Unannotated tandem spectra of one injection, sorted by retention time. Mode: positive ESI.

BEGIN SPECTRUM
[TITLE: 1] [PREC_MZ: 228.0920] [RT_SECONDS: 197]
(210.158) 4
(167.089) 4
(155.095) 3
(148.048) 3
(146.041) 3
(143.048) 2
(139.076) 6
(129.034) 3
(128.057) 3
(128.035) 100
(123.085) 4
(122.097) 2
(120.084) 3
(119.087) 2
(116.074) 2
(113.111) 2
(112.040) 4
(110.025) 5
(109.036) 5
(101.942) 5
(100.111) 2
(100.041) 43
(97.099) 5
(93.072) 3
(83.090) 13
(83.084) 3
(82.030) 27
(81.068) 4
END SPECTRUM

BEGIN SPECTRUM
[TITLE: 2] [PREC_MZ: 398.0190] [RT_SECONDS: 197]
(381.125) 6
(375.048) 7
(370.179) 5
(358.114) 6
(358.028) 22
(358.018) 9
(357.019) 100
(354.143) 7
(320.142) 5
(313.020) 8
(311.021) 10
(298.042) 5
(295.160) 6
(280.145) 6
(252.094) 9
(240.108) 6
(236.117) 6
(226.067) 5
(222.116) 10
(216.137) 6
(211.035) 5
(210.051) 5
(195.105) 5
(182.128) 8
(169.147) 7
(155.049) 8
(146.030) 7
(127.072) 5
END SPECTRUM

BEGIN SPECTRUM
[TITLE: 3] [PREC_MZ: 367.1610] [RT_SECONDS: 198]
(367.161) 52
(351.155) 29
(350.193) 51
(349.180) 87
(349.138) 29
(332.212) 26
(303.139) 33
(255.101) 40
(253.153) 83
(249.088) 28
(243.133) 43
(239.140) 100
(237.081) 26
(236.985) 32
(235.137) 30
(234.182) 25
(215.120) 35
(207.002) 30
(193.096) 63
(166.020) 42
(157.057) 49
(156.027) 51
(136.080) 26
(130.057) 37
(126.055) 87
(124.039) 43
(94.079) 24
(89.058) 28
END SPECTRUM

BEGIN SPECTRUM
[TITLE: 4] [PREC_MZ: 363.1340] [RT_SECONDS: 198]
(346.169) 4
(328.062) 6
(319.148) 9
(319.133) 5
(306.174) 5
(306.156) 9
(305.159) 100
(303.099) 5
(301.048) 5
(275.119) 4
(261.142) 9
(261.129) 7
(243.119) 5
(218.118) 6
(190.054) 3
(187.062) 5
(177.145) 4
(170.107) 4
(169.124) 4
(161.074) 5
(148.050) 6
(131.086) 4
(131.065) 8
(126.055) 4
(114.096) 4
(113.122) 7
(83.088) 3
(72.081) 4
END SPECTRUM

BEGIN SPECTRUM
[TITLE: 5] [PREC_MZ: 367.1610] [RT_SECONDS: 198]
(354.085) 16
(350.219) 24
(350.163) 18
(349.179) 32
(332.176) 22
(331.163) 30
(308.148) 32
(307.083) 22
(278.136) 28
(269.116) 16
(262.957) 15
(255.157) 36
(255.098) 100
(253.147) 20
(205.054) 19
(167.124) 19
(166.070) 43
(166.001) 15
(154.089) 15
(151.092) 21
(145.101) 22
(144.070) 21
(126.059) 46
(126.051) 25
(124.044) 22
(124.036) 23
(87.046) 53
(81.070) 18
END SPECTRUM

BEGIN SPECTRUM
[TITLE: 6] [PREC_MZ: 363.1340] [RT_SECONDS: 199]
(318.034) 2
(306.159) 6
(305.157) 100
(288.124) 3
(287.178) 2
(281.149) 3
(275.094) 3
(258.138) 4
(239.072) 5
(237.122) 3
(235.071) 2
(233.075) 2
(226.097) 4
(221.127) 3
(217.120) 2
(202.107) 2
(195.066) 3
(182.030) 4
(173.084) 2
(162.055) 2
(161.068) 4
(156.111) 3
(136.084) 8
(136.044) 2
(113.089) 3
(99.073) 3
(88.036) 2
(86.030) 4
END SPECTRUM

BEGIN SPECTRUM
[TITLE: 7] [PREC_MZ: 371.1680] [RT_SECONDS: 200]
(325.187) 2
(312.124) 4
(284.130) 11
(270.116) 8
(267.120) 2
(266.119) 15
(238.124) 6
(221.102) 2
(208.073) 3
(208.060) 14
(182.085) 4
(182.074) 4
(165.063) 3
(165.054) 9
(163.058) 3
(162.056) 100
(147.047) 3
(146.061) 3
(144.052) 4
(144.044) 7
(136.077) 33
(134.060) 4
(131.062) 2
(131.050) 8
(123.049) 2
(119.051) 3
(105.071) 6
(103.056) 11
END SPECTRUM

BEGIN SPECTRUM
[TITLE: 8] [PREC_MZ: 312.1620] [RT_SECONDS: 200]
(312.162) 13
(297.170) 7
(295.114) 10
(294.208) 8
(270.116) 9
(256.036) 8
(252.165) 8
(238.157) 8
(230.207) 7
(230.026) 9
(222.108) 7
(221.112) 19
(213.069) 7
(212.117) 7
(212.099) 8
(211.097) 7
(208.969) 15
(190.007) 25
(189.007) 100
(188.998) 26
(149.031) 9
(145.011) 15
(139.073) 12
(127.079) 7
(125.066) 13
(124.120) 7
(122.082) 9
(68.053) 7
END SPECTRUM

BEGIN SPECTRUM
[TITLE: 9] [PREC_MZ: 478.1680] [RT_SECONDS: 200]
(461.194) 9
(449.223) 8
(392.155) 9
(367.268) 11
(326.186) 11
(225.133) 10
(214.020) 10
(213.008) 22
(208.068) 8
(177.076) 8
(163.064) 23
(159.035) 10
(159.026) 35
(156.084) 13
(150.040) 8
(149.026) 11
(146.061) 18
(145.107) 10
(145.051) 100
(141.027) 40
(141.018) 88
(127.040) 16
(111.058) 13
(97.036) 14
(97.030) 42
(86.105) 13
(85.033) 13
(85.027) 18
END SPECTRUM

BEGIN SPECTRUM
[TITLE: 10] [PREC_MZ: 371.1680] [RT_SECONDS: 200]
(325.191) 2
(312.123) 4
(284.141) 2
(284.127) 9
(270.122) 3
(270.111) 4
(267.105) 2
(266.117) 13
(238.122) 7
(221.107) 2
(221.091) 3
(208.061) 20
(182.081) 8
(165.055) 9
(163.058) 5
(162.055) 100
(147.045) 3
(144.044) 8
(136.077) 31
(134.060) 3
(131.050) 8
(123.043) 3
(119.052) 3
(107.049) 4
(105.076) 4
(105.070) 10
(103.061) 2
(103.055) 7
END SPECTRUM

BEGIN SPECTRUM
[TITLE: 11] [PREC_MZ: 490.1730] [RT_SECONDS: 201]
(463.208) 7
(454.195) 10
(446.195) 23
(446.175) 16
(445.178) 92
(426.103) 9
(392.224) 12
(359.164) 11
(356.174) 8
(327.133) 7
(325.128) 8
(319.121) 16
(316.131) 12
(315.159) 15
(315.134) 100
(283.177) 9
(277.165) 12
(270.144) 11
(270.109) 20
(269.130) 20
(258.125) 8
(254.074) 7
(237.102) 10
(169.087) 7
(157.122) 13
(149.027) 8
(120.084) 8
(100.089) 11
END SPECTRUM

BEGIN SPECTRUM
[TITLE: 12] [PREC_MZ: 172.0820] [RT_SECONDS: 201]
(168.871) 6
(158.101) 8
(157.089) 100
(156.083) 13
(156.045) 10
(146.074) 4
(144.082) 15
(142.076) 6
(141.062) 12
(140.051) 5
(131.045) 4
(130.080) 8
(129.079) 5
(128.065) 16
(116.059) 14
(115.049) 4
(112.966) 13
(112.956) 4
(111.993) 5
(108.082) 4
(94.032) 9
(90.987) 15
(89.943) 7
(88.975) 4
(88.014) 8
(72.945) 6
(72.938) 4
(71.931) 18
END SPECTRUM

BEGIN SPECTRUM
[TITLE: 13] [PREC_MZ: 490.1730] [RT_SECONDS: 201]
(462.210) 10
(446.191) 19
(445.179) 100
(427.526) 8
(418.184) 4
(417.176) 10
(357.219) 4
(329.071) 5
(324.115) 5
(317.104) 4
(316.135) 8
(315.138) 54
(310.126) 7
(299.086) 7
(277.167) 17
(277.158) 10
(270.114) 11
(269.141) 4
(269.125) 15
(260.147) 5
(247.154) 5
(231.069) 6
(204.079) 5
(157.098) 5
(131.132) 5
(129.108) 5
(120.083) 8
(88.080) 6
END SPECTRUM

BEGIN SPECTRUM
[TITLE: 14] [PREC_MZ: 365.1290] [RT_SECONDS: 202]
(347.258) 27
(347.195) 35
(330.031) 26
(322.217) 25
(306.174) 35
(305.105) 38
(294.081) 25
(288.107) 100
(287.097) 27
(267.193) 33
(253.124) 52
(251.159) 30
(250.217) 50
(234.088) 28
(234.078) 28
(227.064) 36
(220.106) 48
(220.096) 28
(219.024) 79
(204.982) 26
(178.061) 41
(165.069) 26
(154.004) 41
(146.061) 28
(136.081) 74
(136.075) 84
(123.083) 67
(55.053) 27
END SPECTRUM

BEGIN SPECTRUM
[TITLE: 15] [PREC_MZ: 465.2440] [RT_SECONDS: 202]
(448.170) 35
(430.274) 55
(430.246) 37
(420.177) 33
(405.159) 33
(394.234) 88
(385.193) 32
(382.781) 62
(375.153) 32
(356.241) 88
(355.082) 31
(339.056) 100
(334.122) 47
(318.146) 31
(317.086) 44
(314.199) 58
(300.169) 44
(277.127) 36
(264.102) 38
(252.134) 40
(229.148) 38
(166.093) 54
(141.066) 32
(140.049) 35
(130.091) 35
(127.074) 31
(122.067) 62
(112.113) 31
END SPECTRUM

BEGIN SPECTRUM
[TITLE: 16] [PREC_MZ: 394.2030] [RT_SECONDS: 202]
(378.705) 11
(377.233) 13
(377.213) 12
(351.079) 9
(329.173) 10
(314.000) 9
(299.170) 8
(292.682) 32
(288.169) 9
(267.189) 33
(267.078) 8
(266.186) 100
(266.174) 20
(264.130) 8
(264.099) 12
(261.130) 10
(257.154) 9
(256.063) 8
(252.201) 8
(234.118) 11
(230.962) 10
(221.055) 14
(218.001) 10
(217.018) 9
(184.129) 11
(130.054) 13
(120.081) 46
(86.098) 10
END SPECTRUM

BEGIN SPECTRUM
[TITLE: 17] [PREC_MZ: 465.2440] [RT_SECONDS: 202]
(447.253) 42
(424.204) 60
(422.219) 40
(420.230) 40
(410.182) 44
(403.111) 45
(395.235) 40
(390.688) 52
(378.013) 45
(377.257) 48
(373.148) 100
(363.201) 55
(345.727) 74
(345.164) 48
(309.253) 48
(307.143) 74
(291.177) 71
(281.147) 73
(268.037) 55
(267.174) 87
(261.090) 45
(239.044) 42
(200.042) 58
(145.031) 39
(136.041) 56
(134.103) 92
(123.050) 53
(117.102) 55
END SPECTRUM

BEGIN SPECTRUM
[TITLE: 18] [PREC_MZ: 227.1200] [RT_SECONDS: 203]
(181.085) 3
(181.074) 13
(173.131) 3
(167.114) 3
(167.072) 3
(166.063) 3
(155.063) 5
(130.081) 5
(124.109) 4
(117.939) 4
(114.085) 3
(109.079) 3
(105.075) 3
(100.935) 3
(100.112) 6
(97.047) 24
(97.041) 100
(96.964) 6
(95.088) 3
(95.052) 4
(93.075) 3
(92.061) 4
(91.050) 5
(83.058) 8
(79.065) 3
(79.055) 9
(79.052) 5
(72.046) 5
END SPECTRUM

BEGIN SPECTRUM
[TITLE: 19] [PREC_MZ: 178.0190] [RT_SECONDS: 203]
(164.140) 5
(150.063) 16
(150.055) 47
(150.049) 14
(149.047) 7
(135.075) 5
(135.033) 100
(134.041) 6
(123.045) 23
(122.061) 24
(121.094) 7
(119.060) 21
(115.063) 5
(107.040) 32
(107.034) 16
(106.025) 15
(105.053) 5
(97.041) 5
(96.962) 20
(96.957) 10
(96.053) 7
(95.049) 44
(94.968) 5
(91.053) 19
(90.036) 7
(82.046) 9
(80.030) 10
(78.052) 5
END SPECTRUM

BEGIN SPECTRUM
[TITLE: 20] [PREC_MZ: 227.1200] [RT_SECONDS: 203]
(218.871) 5
(210.125) 3
(201.050) 5
(181.077) 13
(168.141) 4
(168.108) 3
(150.093) 3
(147.114) 5
(145.104) 3
(141.983) 3
(135.124) 4
(128.071) 7
(117.067) 3
(115.061) 4
(114.095) 4
(113.119) 5
(110.053) 5
(107.086) 13
(101.964) 5
(100.960) 9
(100.117) 3
(97.048) 16
(97.040) 100
(91.053) 5
(86.064) 4
(85.039) 5
(82.064) 4
(77.038) 3
END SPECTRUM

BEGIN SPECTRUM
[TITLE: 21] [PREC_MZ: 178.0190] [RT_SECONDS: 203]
(161.022) 11
(151.120) 10
(150.056) 43
(150.050) 25
(137.091) 11
(135.038) 100
(135.028) 48
(122.066) 17
(122.059) 40
(121.049) 29
(119.058) 33
(117.053) 14
(107.048) 39
(107.041) 55
(107.035) 17
(96.963) 13
(96.959) 9
(96.946) 8
(96.081) 9
(95.052) 50
(95.045) 13
(92.059) 11
(92.028) 10
(91.056) 17
(87.042) 26
(83.088) 10
(65.963) 8
(65.042) 13
END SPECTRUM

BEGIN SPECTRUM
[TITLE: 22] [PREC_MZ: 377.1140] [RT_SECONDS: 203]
(360.168) 4
(341.107) 2
(320.156) 6
(320.138) 14
(319.164) 3
(319.137) 100
(313.074) 2
(296.120) 2
(285.121) 3
(281.155) 3
(278.107) 3
(277.102) 2
(261.136) 5
(250.155) 2
(206.001) 2
(200.132) 3
(195.087) 2
(187.992) 2
(175.091) 3
(166.096) 4
(165.118) 3
(164.113) 2
(144.077) 2
(116.067) 2
(112.120) 2
(95.067) 3
(91.053) 2
(80.053) 2
END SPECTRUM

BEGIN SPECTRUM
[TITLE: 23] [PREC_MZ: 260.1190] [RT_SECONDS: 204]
(260.121) 2
(245.176) 4
(244.175) 3
(229.192) 2
(229.178) 2
(228.178) 11
(228.164) 2
(216.101) 2
(215.153) 4
(215.141) 2
(214.147) 14
(178.092) 2
(178.055) 2
(178.037) 2
(173.128) 3
(173.117) 2
(172.109) 7
(160.112) 5
(159.108) 4
(139.075) 3
(131.051) 5
(130.061) 2
(129.071) 2
(123.085) 2
(115.096) 8
(114.092) 100
(100.971) 2
(96.079) 3
END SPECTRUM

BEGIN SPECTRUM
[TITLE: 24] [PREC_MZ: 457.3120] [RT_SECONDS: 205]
(440.340) 25
(440.323) 38
(440.262) 32
(439.324) 100
(437.171) 29
(394.696) 24
(385.242) 22
(350.101) 19
(345.176) 18
(344.272) 36
(344.256) 17
(332.171) 18
(330.146) 17
(322.218) 40
(267.068) 35
(248.085) 17
(227.178) 21
(211.124) 17
(210.146) 15
(209.171) 50
(196.134) 40
(195.152) 18
(166.124) 24
(136.071) 19
(125.075) 17
(102.065) 21
(100.113) 34
(100.105) 17
END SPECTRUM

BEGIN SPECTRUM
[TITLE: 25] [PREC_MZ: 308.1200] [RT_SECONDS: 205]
(308.120) 6
(291.182) 6
(291.122) 9
(290.246) 5
(290.058) 5
(278.059) 4
(272.139) 4
(259.030) 5
(230.131) 16
(227.090) 4
(221.086) 5
(220.928) 5
(217.114) 4
(198.119) 5
(197.078) 9
(169.041) 5
(168.030) 100
(165.139) 4
(164.112) 4
(158.097) 6
(149.089) 12
(145.025) 7
(143.093) 8
(124.071) 4
(121.031) 8
(112.113) 18
(105.072) 5
(66.041) 5
END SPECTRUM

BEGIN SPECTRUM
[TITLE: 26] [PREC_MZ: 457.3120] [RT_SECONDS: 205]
(439.347) 32
(439.328) 62
(439.166) 41
(439.151) 25
(421.314) 64
(396.178) 29
(376.141) 38
(355.288) 37
(343.314) 82
(343.300) 23
(290.120) 31
(287.044) 24
(264.137) 38
(255.089) 35
(246.074) 30
(231.097) 44
(228.184) 36
(228.167) 30
(227.180) 43
(227.172) 30
(207.107) 28
(196.133) 100
(181.128) 30
(176.113) 40
(165.028) 27
(160.065) 28
(130.046) 35
(104.109) 35
END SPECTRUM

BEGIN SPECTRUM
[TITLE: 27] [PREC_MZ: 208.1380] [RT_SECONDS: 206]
(193.023) 3
(190.142) 4
(151.065) 11
(150.035) 8
(149.106) 5
(146.072) 3
(143.079) 2
(126.094) 20
(126.087) 6
(121.090) 3
(120.958) 4
(109.071) 18
(109.063) 6
(108.060) 4
(107.059) 9
(97.064) 3
(92.056) 3
(87.085) 2
(85.970) 5
(84.961) 100
(84.081) 4
(83.086) 5
(81.074) 27
(81.069) 15
(80.051) 2
(79.055) 12
(77.046) 5
(55.057) 2
END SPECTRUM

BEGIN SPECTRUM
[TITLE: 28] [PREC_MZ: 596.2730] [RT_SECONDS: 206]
(596.264) 15
(579.291) 11
(579.268) 6
(579.247) 6
(578.284) 100
(566.344) 8
(561.303) 6
(561.278) 19
(560.278) 56
(560.258) 35
(552.196) 6
(533.256) 7
(532.268) 8
(532.243) 29
(532.223) 6
(486.253) 7
(429.128) 16
(422.268) 13
(417.204) 8
(369.286) 7
(310.168) 6
(245.119) 6
(229.153) 7
(214.063) 6
(190.130) 8
(190.118) 9
(113.120) 5
(108.080) 6
END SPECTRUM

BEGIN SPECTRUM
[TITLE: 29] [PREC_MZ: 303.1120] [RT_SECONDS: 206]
(296.173) 29
(287.112) 30
(285.038) 42
(268.130) 40
(259.122) 31
(244.046) 100
(242.071) 25
(240.096) 25
(222.122) 56
(222.087) 49
(222.067) 30
(221.138) 49
(221.092) 34
(210.100) 24
(209.085) 40
(204.110) 41
(203.074) 23
(198.105) 23
(197.101) 24
(186.133) 28
(165.102) 22
(158.101) 29
(157.015) 25
(149.095) 39
(139.050) 36
(133.065) 36
(105.048) 46
(84.043) 35
END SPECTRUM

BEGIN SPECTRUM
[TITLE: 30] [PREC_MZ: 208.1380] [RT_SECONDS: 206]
(208.139) 3
(194.098) 4
(190.135) 3
(163.045) 5
(152.010) 3
(151.068) 5
(149.096) 5
(147.091) 7
(144.085) 4
(135.083) 5
(134.009) 4
(127.102) 4
(124.053) 3
(112.113) 4
(109.070) 14
(109.061) 6
(108.060) 4
(108.044) 5
(107.061) 5
(107.057) 8
(105.052) 4
(104.960) 3
(84.968) 14
(84.960) 100
(83.083) 8
(81.070) 12
(80.049) 3
(70.074) 8
END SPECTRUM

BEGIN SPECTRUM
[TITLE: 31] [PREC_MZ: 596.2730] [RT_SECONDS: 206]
(579.290) 45
(579.258) 7
(578.281) 100
(561.272) 8
(561.254) 6
(560.273) 77
(532.248) 21
(532.225) 5
(530.259) 5
(514.236) 6
(514.216) 5
(496.719) 7
(496.223) 7
(369.150) 4
(365.173) 6
(328.172) 5
(319.099) 4
(310.682) 5
(229.149) 4
(226.150) 5
(226.141) 5
(212.039) 5
(210.090) 4
(208.138) 12
(190.130) 14
(190.119) 14
(127.039) 4
(108.083) 15
END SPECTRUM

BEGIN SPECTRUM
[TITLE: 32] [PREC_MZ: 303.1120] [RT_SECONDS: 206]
(286.176) 100
(285.147) 49
(275.184) 59
(258.147) 68
(258.077) 63
(258.062) 53
(222.107) 68
(222.078) 58
(221.092) 47
(221.058) 92
(209.079) 56
(204.154) 81
(197.066) 46
(194.083) 54
(191.047) 51
(187.082) 75
(182.058) 46
(176.999) 76
(174.878) 66
(155.070) 98
(150.988) 46
(149.033) 68
(144.089) 70
(139.045) 68
(123.065) 47
(113.961) 66
(112.098) 64
(95.064) 70
END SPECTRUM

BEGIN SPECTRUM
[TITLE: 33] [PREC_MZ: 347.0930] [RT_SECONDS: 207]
(329.116) 100
(320.195) 49
(318.188) 47
(286.207) 33
(275.105) 62
(264.134) 37
(259.194) 58
(256.138) 58
(242.994) 54
(228.102) 74
(217.053) 31
(209.011) 33
(206.054) 34
(204.143) 36
(204.082) 37
(198.069) 42
(184.075) 36
(175.009) 30
(172.058) 34
(169.030) 31
(162.089) 38
(154.067) 39
(140.899) 29
(131.124) 43
(131.064) 64
(121.032) 36
(97.090) 40
(72.937) 29
END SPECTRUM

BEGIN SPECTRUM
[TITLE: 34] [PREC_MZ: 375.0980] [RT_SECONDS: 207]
(358.094) 46
(325.108) 84
(293.132) 87
(285.091) 45
(256.169) 49
(245.053) 39
(241.101) 64
(237.025) 36
(229.164) 46
(229.064) 39
(228.160) 56
(216.091) 100
(212.104) 53
(212.093) 39
(211.140) 44
(202.089) 40
(199.105) 93
(199.092) 87
(186.098) 50
(184.140) 61
(178.084) 44
(159.030) 54
(136.075) 39
(128.986) 40
(127.076) 35
(127.037) 56
(120.080) 37
(72.084) 50
END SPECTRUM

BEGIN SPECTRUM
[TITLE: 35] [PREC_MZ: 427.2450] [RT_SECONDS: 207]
(411.301) 10
(410.268) 10
(399.196) 16
(391.265) 12
(356.219) 16
(352.973) 14
(338.211) 16
(299.160) 15
(283.161) 13
(282.110) 11
(280.170) 13
(263.987) 10
(248.171) 10
(244.163) 13
(235.156) 10
(227.118) 13
(218.128) 21
(218.116) 14
(202.122) 15
(199.077) 13
(184.078) 100
(184.068) 56
(181.109) 11
(133.084) 18
(129.053) 11
(128.039) 11
(120.083) 11
(72.088) 16
END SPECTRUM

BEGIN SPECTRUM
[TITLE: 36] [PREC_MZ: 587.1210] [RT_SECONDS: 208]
(571.221) 7
(570.130) 57
(569.370) 13
(569.127) 100
(553.193) 8
(551.338) 5
(551.137) 18
(551.111) 14
(551.091) 7
(533.122) 18
(529.108) 6
(528.111) 7
(527.112) 16
(521.104) 6
(509.107) 10
(497.122) 18
(480.096) 7
(479.104) 7
(467.543) 6
(460.136) 7
(456.297) 6
(436.114) 8
(430.218) 6
(419.310) 8
(328.189) 10
(322.183) 12
(316.164) 6
(229.130) 7
END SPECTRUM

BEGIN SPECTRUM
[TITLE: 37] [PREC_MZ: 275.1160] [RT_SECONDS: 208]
(258.163) 35
(258.145) 34
(248.119) 23
(218.089) 21
(216.150) 24
(206.117) 21
(206.080) 24
(203.121) 31
(201.103) 35
(187.079) 22
(176.045) 24
(163.113) 24
(160.108) 24
(153.077) 23
(152.909) 32
(149.010) 23
(148.991) 32
(143.093) 32
(132.080) 23
(131.073) 100
(131.060) 32
(131.048) 29
(118.069) 93
(114.135) 52
(108.049) 48
(98.024) 23
(93.956) 26
(83.088) 31
END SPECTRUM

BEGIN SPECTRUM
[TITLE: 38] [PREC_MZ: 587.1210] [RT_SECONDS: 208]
(570.136) 20
(570.111) 6
(569.679) 5
(569.142) 52
(569.119) 100
(551.114) 34
(533.105) 10
(527.142) 4
(527.118) 9
(506.311) 9
(498.112) 5
(497.110) 31
(487.685) 4
(480.115) 10
(479.099) 10
(449.085) 5
(412.286) 5
(349.068) 4
(341.891) 5
(308.103) 4
(304.078) 4
(270.180) 5
(262.161) 6
(219.035) 5
(200.078) 4
(157.113) 5
(126.058) 6
(116.080) 4
END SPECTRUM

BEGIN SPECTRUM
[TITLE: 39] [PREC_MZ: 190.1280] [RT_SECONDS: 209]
(175.142) 2
(175.111) 3
(175.079) 3
(173.046) 2
(164.072) 3
(163.053) 2
(148.074) 3
(147.082) 4
(136.098) 4
(136.069) 2
(134.057) 2
(131.089) 5
(131.053) 2
(109.090) 5
(109.084) 15
(109.055) 2
(109.016) 2
(108.081) 100
(107.077) 3
(103.060) 5
(103.053) 5
(94.069) 2
(93.059) 2
(92.057) 9
(89.033) 2
(83.085) 7
(77.036) 3
(59.964) 2
END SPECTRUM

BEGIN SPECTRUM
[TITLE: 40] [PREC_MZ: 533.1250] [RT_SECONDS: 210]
(517.300) 3
(483.244) 1
(478.686) 2
(473.167) 1
(469.251) 1
(443.041) 1
(421.161) 1
(409.133) 1
(399.679) 2
(394.163) 2
(344.095) 1
(338.188) 1
(330.098) 5
(330.085) 3
(329.087) 100
(308.754) 1
(272.187) 1
(272.129) 1
(227.065) 10
(227.054) 38
(199.090) 2
(175.051) 1
(166.052) 2
(162.085) 1
(158.143) 1
(133.088) 4
(111.050) 2
(87.964) 2
END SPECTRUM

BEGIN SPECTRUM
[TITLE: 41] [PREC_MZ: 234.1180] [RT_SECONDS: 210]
(204.078) 6
(192.067) 5
(188.073) 6
(176.099) 5
(158.098) 5
(153.067) 7
(152.112) 4
(152.105) 3
(152.078) 25
(152.069) 29
(149.042) 4
(145.067) 6
(135.100) 3
(135.058) 16
(135.044) 9
(134.062) 100
(129.073) 4
(120.054) 4
(116.049) 15
(111.056) 15
(109.074) 3
(107.049) 10
(105.040) 4
(103.051) 4
(86.102) 8
(86.097) 13
(82.067) 5
(79.056) 8
END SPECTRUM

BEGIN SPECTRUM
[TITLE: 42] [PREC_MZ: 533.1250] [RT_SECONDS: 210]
(520.739) 4
(504.140) 2
(497.046) 2
(476.191) 3
(443.168) 3
(435.129) 2
(424.012) 2
(422.718) 2
(414.126) 2
(399.287) 2
(367.101) 3
(360.205) 4
(330.089) 14
(329.095) 33
(329.083) 100
(324.197) 2
(282.154) 2
(260.104) 3
(234.068) 1
(227.055) 49
(199.097) 3
(195.133) 2
(155.077) 3
(141.065) 2
(133.092) 3
(133.082) 3
(115.088) 2
(87.051) 2
END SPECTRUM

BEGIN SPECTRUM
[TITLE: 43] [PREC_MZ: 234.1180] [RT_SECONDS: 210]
(212.019) 6
(206.086) 11
(204.106) 6
(188.146) 5
(162.120) 6
(152.068) 30
(148.072) 5
(136.119) 7
(135.080) 5
(135.070) 5
(135.056) 4
(135.050) 6
(135.033) 8
(134.898) 5
(134.061) 100
(132.084) 7
(127.061) 4
(116.059) 14
(116.050) 21
(107.058) 14
(107.052) 22
(107.044) 7
(106.064) 23
(93.072) 4
(91.057) 4
(86.098) 27
(83.087) 6
(80.049) 6
END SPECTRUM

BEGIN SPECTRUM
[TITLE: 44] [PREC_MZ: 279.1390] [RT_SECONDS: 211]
(239.134) 1
(235.143) 1
(202.069) 1
(202.056) 3
(202.042) 2
(201.046) 100
(173.053) 4
(171.038) 1
(166.086) 1
(147.045) 1
(121.086) 1
(120.084) 8
(120.078) 7
(114.095) 1
(86.097) 13
END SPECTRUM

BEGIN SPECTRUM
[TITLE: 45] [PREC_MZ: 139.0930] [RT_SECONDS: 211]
(122.024) 4
(120.976) 6
(113.041) 4
(99.014) 4
(95.065) 23
(95.059) 8
(83.072) 4
(83.015) 3
(82.052) 100
(81.050) 36
(81.043) 36
(80.978) 5
(77.039) 5
(69.044) 10
(57.936) 6
END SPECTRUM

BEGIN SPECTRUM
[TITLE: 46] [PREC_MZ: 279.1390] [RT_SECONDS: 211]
(262.183) 1
(244.192) 2
(219.072) 1
(202.069) 1
(202.049) 12
(201.046) 100
(183.039) 3
(173.058) 3
(173.049) 2
(171.040) 2
(171.034) 2
(164.112) 2
(153.089) 3
(137.072) 1
(123.081) 1
(123.042) 1
(120.092) 3
(120.081) 10
(103.056) 3
(103.051) 1
(93.054) 1
(91.058) 2
(86.102) 2
(86.096) 8
END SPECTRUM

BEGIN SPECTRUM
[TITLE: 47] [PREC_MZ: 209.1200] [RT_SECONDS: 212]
(194.096) 3
(192.178) 4
(180.083) 4
(169.046) 3
(166.023) 2
(164.102) 3
(163.034) 3
(143.084) 4
(141.058) 5
(140.081) 3
(135.090) 3
(131.092) 4
(128.075) 3
(128.033) 2
(127.073) 100
(122.961) 3
(117.067) 2
(115.058) 4
(110.071) 3
(102.954) 3
(98.069) 3
(85.058) 3
(85.050) 16
(85.043) 3
(84.967) 11
(84.955) 3
(68.025) 4
(68.018) 3
END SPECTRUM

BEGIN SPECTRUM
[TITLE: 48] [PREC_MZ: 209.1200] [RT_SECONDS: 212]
(192.067) 10
(164.108) 7
(164.093) 6
(151.046) 6
(147.008) 13
(138.129) 11
(138.065) 13
(137.960) 6
(134.057) 8
(128.066) 6
(128.025) 13
(127.077) 100
(127.069) 46
(120.948) 7
(118.031) 6
(111.084) 14
(110.065) 10
(109.988) 7
(107.057) 28
(105.069) 11
(102.050) 7
(98.072) 7
(95.058) 6
(91.054) 9
(84.959) 19
(79.052) 6
(77.036) 5
(65.037) 7
END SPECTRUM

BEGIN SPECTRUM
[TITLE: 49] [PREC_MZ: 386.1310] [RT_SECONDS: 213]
(369.182) 13
(369.122) 7
(342.134) 15
(313.118) 10
(304.084) 15
(286.120) 11
(260.137) 15
(257.163) 10
(255.090) 8
(245.134) 100
(228.136) 11
(227.129) 42
(214.055) 9
(181.098) 8
(175.152) 7
(175.087) 7
(171.116) 9
(171.101) 32
(153.094) 9
(151.074) 7
(135.059) 10
(133.086) 10
(131.034) 11
(125.096) 22
(117.053) 7
(112.111) 17
(104.043) 7
(95.063) 7
END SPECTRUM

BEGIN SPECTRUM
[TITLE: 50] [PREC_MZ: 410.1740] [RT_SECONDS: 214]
(393.193) 31
(392.168) 46
(374.076) 30
(368.170) 27
(329.105) 34
(320.109) 33
(305.073) 49
(282.108) 27
(267.180) 39
(261.189) 28
(251.098) 49
(244.162) 27
(241.057) 27
(233.135) 29
(226.162) 36
(199.070) 41
(196.133) 30
(189.089) 27
(183.124) 43
(179.125) 28
(173.054) 44
(164.109) 38
(157.064) 37
(144.075) 100
(135.088) 40
(112.115) 40
(100.111) 32
(83.088) 30
END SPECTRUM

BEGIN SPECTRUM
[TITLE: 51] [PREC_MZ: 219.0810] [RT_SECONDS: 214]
(162.139) 2
(161.079) 2
(160.077) 100
(159.098) 3
(159.089) 6
(142.074) 10
(142.065) 21
(140.047) 1
(137.114) 3
(133.089) 4
(133.081) 4
(132.082) 24
(132.076) 8
(132.048) 21
(131.074) 2
(131.066) 3
(130.076) 3
(130.063) 9
(121.095) 2
(118.918) 1
(118.067) 7
(117.072) 1
(117.062) 4
(117.056) 1
(115.056) 8
(107.045) 2
(105.035) 2
(103.054) 1
END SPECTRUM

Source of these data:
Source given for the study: cover crops
Preparation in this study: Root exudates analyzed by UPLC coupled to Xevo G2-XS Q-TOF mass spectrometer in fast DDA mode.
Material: root exudate
Data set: CoverCrop RootExudates LCMS/MS DDA
